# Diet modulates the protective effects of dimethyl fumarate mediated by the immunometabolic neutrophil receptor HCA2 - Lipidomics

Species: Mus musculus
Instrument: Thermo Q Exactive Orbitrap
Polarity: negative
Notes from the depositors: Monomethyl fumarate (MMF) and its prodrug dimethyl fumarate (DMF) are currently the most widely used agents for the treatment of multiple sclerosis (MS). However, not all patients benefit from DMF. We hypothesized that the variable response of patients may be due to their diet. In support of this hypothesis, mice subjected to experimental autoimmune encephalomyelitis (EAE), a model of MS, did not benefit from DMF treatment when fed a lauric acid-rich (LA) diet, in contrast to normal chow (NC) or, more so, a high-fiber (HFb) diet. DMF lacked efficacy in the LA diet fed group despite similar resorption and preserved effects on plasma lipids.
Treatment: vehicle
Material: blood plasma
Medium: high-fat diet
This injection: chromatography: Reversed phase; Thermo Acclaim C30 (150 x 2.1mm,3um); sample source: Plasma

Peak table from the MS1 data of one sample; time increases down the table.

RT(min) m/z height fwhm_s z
22.18 920.8067 5.9e4 113 -
22.18 850.9047 5.7e4 165 -
22.18 690.8836 4.8e4 207 -
22.18 783.8353 3.5e4 31 -
22.23 972.8675 3.7e4 31 -
22.28 986.7962 1.3e5 209 1
22.28 660.8745 1.2e5 145 -
22.28 716.8439 9.4e4 215 -
22.28 633.1151 8.9e4 255 -
22.28 632.9264 8.5e4 175 -
22.28 905.0661 6.5e4 337 -
22.28 564.9381 6.0e4 237 -
22.28 834.8504 6.0e4 54 1
22.28 687.8937 5.8e4 144 -
22.28 902.8390 5.6e4 27 -
22.28 918.8914 4.8e4 63 -
22.28 840.8754 4.7e4 24 -
22.28 908.7815 4.4e4 25 -
22.28 706.8168 4.3e4 27 -
22.28 1027.8373 4.1e4 51 -
22.28 719.8614 3.9e4 30 -
22.28 984.8448 3.6e4 36 -
22.32 646.8587 2.8e5 213 1
22.32 782.8344 2.7e5 152 -
22.32 850.8219 2.0e5 203 -
22.32 316.9481 1.3e5 257 -
22.32 796.8500 1.3e5 151 -
22.32 864.8384 1.3e5 71 1
22.32 932.8256 1.3e5 31 -
22.32 605.8896 1.3e5 421 -
22.32 741.8655 9.9e4 283 1
22.32 592.8866 9.7e4 161 -
22.32 1000.8133 9.5e4 34 -
22.32 752.9056 9.4e4 890 1
22.32 793.8688 9.1e4 264 -
22.32 809.8539 8.7e4 91 1
22.32 1054.7830 8.5e4 211 1
22.32 784.8317 8.4e4 152 -
22.32 877.8408 7.5e4 29 1
22.32 837.0781 7.4e4 338 1
22.32 861.8574 7.2e4 199 -
22.32 852.8192 6.9e4 85 -
22.32 768.9020 6.8e4 161 -
22.32 1068.7987 6.8e4 158 1
22.32 945.8283 6.7e4 192 1
22.32 459.3281 6.6e4 409 -
22.32 769.0903 6.6e4 423 1
22.32 766.8623 6.4e4 83 -
22.32 836.8900 6.4e4 29 -
22.32 630.8881 6.1e4 164 -
22.32 973.0554 6.0e4 65 -
22.32 739.8959 5.7e4 231 -
22.32 904.8784 5.5e4 31 -
22.32 1013.8158 5.5e4 29 -
22.32 782.9156 5.4e4 212 -
22.32 959.8471 5.4e4 26 -
22.32 755.8818 5.3e4 107 -
22.32 826.8583 5.2e4 226 -
22.32 970.8269 5.2e4 27 -
22.32 848.8675 5.2e4 31 -
22.32 712.8921 4.7e4 83 -
22.32 840.7938 4.6e4 27 -
22.32 823.8707 4.6e4 69 -
22.32 469.9140 4.5e4 31 -
22.32 780.8791 4.4e4 142 -
22.32 934.8254 4.4e4 47 -
22.32 916.8564 4.3e4 27 -
22.32 891.8592 4.2e4 36 -
22.32 1002.8127 3.8e4 52 -
22.32 1041.0423 3.7e4 43 -
22.32 772.8865 3.7e4 27 -
22.32 662.8720 3.6e4 152 -
22.32 760.8653 3.6e4 39 -
22.32 799.8241 3.4e4 31 -
22.37 1136.7877 5.9e4 81 1
22.37 960.8003 3.8e4 27 -
22.37 787.8496 3.4e4 20 -
22.42 1081.8041 4.2e4 300 1
22.55 677.4020 6.4e4 10 -
22.55 844.5871 5.4e4 20 1
22.55 854.6192 3.8e4 19 -
22.55 872.6189 3.6e4 65 1
22.71 311.2024 4.8e4 140 -
23.33 799.8719 4.4e4 96 -
23.61 828.8529 4.0e4 191 -
23.87 765.8770 5.1e4 186 -
24.30 560.9040 3.5e4 317 -
24.37 697.8892 4.0e4 183 -
24.39 894.8463 4.5e4 163 -
24.51 1071.8241 3.5e4 131 -
24.57 666.3691 8.2e4 7 1
24.57 694.4004 6.5e4 9 1
24.57 1192.9896 5.7e4 61 1
24.57 1221.0189 4.9e4 207 -
24.57 722.4320 4.8e4 8 -
24.57 1277.0822 4.2e4 119 -
24.57 750.4629 3.7e4 8 -
24.57 724.4292 3.5e4 24 -
24.57 1155.9327 3.5e4 185 -
24.59 1137.9302 5.1e4 63 -
24.59 1182.9624 3.9e4 110 -
24.59 1210.9938 3.5e4 153 -
24.67 1037.8276 3.4e4 16 -
24.97 1194.9958 3.7e4 320 -
25.11 566.9016 4.2e4 53 -
25.11 634.8896 3.7e4 57 -
25.39 1147.8186 3.6e4 67 1
25.64 1038.8163 3.4e4 66 -
25.73 1126.8970 3.9e4 110 -
25.80 1030.8203 4.1e4 78 -
25.82 901.8519 4.2e4 21 -
25.85 567.8558 4.1e4 13 -
25.96 1204.7741 4.5e4 226 -
26.12 1154.9299 4.3e4 118 -
26.12 1250.0527 4.2e4 83 -
26.12 1472.7368 3.4e4 52 -
26.15 1108.8931 3.8e4 22 -
26.69 1272.7604 4.5e4 31 -
26.69 1278.0852 3.6e4 180 -
27.06 1258.7438 3.6e4 42 -
27.12 758.8689 6.0e4 122 -
27.22 1190.7568 4.4e4 319 -
27.56 1164.9573 5.8e4 128 1
27.56 1183.9618 3.5e4 26 -
27.58 1222.0208 4.8e4 79 -
27.58 1003.8326 3.8e4 35 -
27.69 731.8832 4.8e4 74 -
27.76 1249.0490 4.4e4 168 -
27.89 1136.9258 5.0e4 297 -
28.07 696.3975 4.6e4 45 -
28.07 662.4180 4.4e4 186 -
28.07 729.5126 4.0e4 36 -
28.07 701.4451 3.9e4 41 -
28.07 684.7483 3.7e4 15 -
28.07 695.4033 3.7e4 15 -
28.10 566.9010 3.9e4 15 -
28.28 867.8576 4.3e4 37 -
28.74 1030.8193 3.9e4 42 -
28.77 1065.8146 4.7e4 229 -
28.88 1147.8165 3.6e4 164 -
28.88 1340.7482 3.4e4 139 -
29.04 566.9011 4.6e4 6 -
29.04 634.8890 3.9e4 11 -
29.15 694.3997 5.6e4 44 -
29.15 589.8797 4.0e4 41 -
29.31 935.8442 3.9e4 12 -
29.43 634.8891 4.1e4 26 -
29.65 1163.8054 3.6e4 16 -
29.90 1201.7857 3.7e4 20 -
29.90 935.8452 3.5e4 71 -
30.39 469.7818 3.6e4 13 -
30.42 657.8667 5.1e4 448 -
30.42 929.8199 3.7e4 8 -
30.51 634.8893 3.8e4 34 -
30.51 702.8769 3.7e4 12 -
30.76 1003.8330 3.5e4 36 -
30.89 1269.7697 3.5e4 53 -
30.98 1165.9580 3.5e4 19 -
31.14 1071.8210 3.5e4 26 -
31.16 1258.7450 3.5e4 29 -
31.18 888.5989 3.8e4 15 1
31.18 1272.7605 3.4e4 165 -
31.25 634.8890 4.8e4 4 -
31.68 658.3946 1.9e5 326 -
31.68 779.8272 5.9e4 500 -
31.68 774.7972 4.9e4 21 -
32.24 761.4943 4.9e4 61 -
32.52 867.8572 3.9e4 87 -
32.59 771.5232 6.1e4 99 -
32.59 690.4142 4.9e4 39 -
32.59 672.4118 4.7e4 93 -
32.59 799.5546 4.6e4 79 -
32.59 827.5860 4.1e4 49 -
32.65 553.8400 6.6e4 5 -
32.65 469.7816 3.8e4 25 -
32.65 555.8393 3.4e4 31 -
33.30 1098.8063 3.6e4 9 -
33.52 686.4259 2.9e5 264 1
33.52 704.4285 1.9e5 261 -
33.52 742.4889 1.3e5 369 -
33.52 677.4000 1.2e5 238 -
33.52 770.5201 1.0e5 273 -
33.52 728.5095 6.7e4 141 -
33.52 816.5539 5.6e4 52 1
33.52 826.5834 5.6e4 352 -
33.52 734.4585 5.3e4 96 -
33.52 789.5255 4.5e4 20 -
33.52 679.3975 4.5e4 44 -
33.52 656.7164 4.3e4 17 -
33.52 784.5725 4.0e4 8 -
33.52 662.4180 3.5e4 60 -
33.52 473.0916 3.5e4 13 -
33.94 1326.7318 3.4e4 12 -
34.01 507.8761 4.2e4 233 -
34.35 1258.7441 3.6e4 133 -
34.50 557.8346 1.2e5 7 -
34.50 760.4910 1.0e5 110 -
34.50 420.8415 9.7e4 22 -
34.50 715.4603 8.9e4 262 -
34.50 706.4266 8.2e4 44 -
